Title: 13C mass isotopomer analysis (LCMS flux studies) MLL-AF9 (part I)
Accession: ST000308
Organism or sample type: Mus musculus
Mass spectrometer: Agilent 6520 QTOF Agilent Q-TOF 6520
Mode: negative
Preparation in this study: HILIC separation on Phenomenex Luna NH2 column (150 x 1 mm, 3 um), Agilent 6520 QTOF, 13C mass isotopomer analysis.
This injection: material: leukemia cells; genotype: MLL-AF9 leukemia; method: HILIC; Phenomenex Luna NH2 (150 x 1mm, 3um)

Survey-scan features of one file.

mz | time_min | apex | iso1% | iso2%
509.360 | 1.04 | 1.5e3 | - | -
444.239 | 1.04 | 1.3e3 | - | -
400.058 | 1.04 | 1.2e3 | - | -
288.069 | 1.06 | 1.4e3 | - | -
639.210 | 1.06 | 1.4e3 | - | -
230.985 | 1.06 | 1.2e3 | - | -
800.503 | 1.11 | 1.4e3 | - | -
330.083 | 1.12 | 1.5e3 | - | -
271.155 | 1.14 | 1.8e3 | - | -
836.637 | 1.14 | 1.7e3 | - | -
681.517 | 1.16 | 1.5e3 | - | -
259.920 | 1.19 | 1.3e3 | - | -
817.612 | 1.22 | 1.8e3 | - | -
649.472 | 1.22 | 1.5e3 | - | -
347.091 | 1.22 | 1.5e3 | - | -
653.540 | 1.22 | 1.4e3 | - | -
328.033 | 1.22 | 1.3e3 | - | -
389.117 | 1.22 | 1.2e3 | - | -
675.506 | 1.24 | 2.5e3 | - | -
392.289 | 1.24 | 1.2e3 | - | -
819.613 | 1.24 | 1.2e3 | - | -
589.169 | 1.24 | 1.2e3 | 49 | 50
758.492 | 1.32 | 1.6e3 | - | -
685.591 | 1.32 | 1.2e3 | - | -
753.554 | 1.34 | 1.9e3 | - | -
517.152 | 1.34 | 1.7e3 | 41 | -
393.279 | 1.34 | 1.6e3 | - | -
703.529 | 1.34 | 1.6e3 | - | -
443.234 | 1.36 | 3.6e3 | - | -
525.141 | 1.36 | 1.7e3 | 38 | -
698.173 | 1.36 | 1.4e3 | - | -
850.643 | 1.36 | 1.2e3 | - | -
830.287 | 1.39 | 1.8e3 | - | -
705.541 | 1.39 | 1.4e3 | - | -
723.486 | 1.39 | 1.2e3 | - | -
823.622 | 1.39 | 1.2e3 | - | -
656.515 | 1.41 | 2.5e3 | - | -
466.151 | 1.41 | 2.3e3 | - | -
479.172 | 1.41 | 1.4e3 | - | -
809.574 | 1.42 | 1.6e3 | - | -
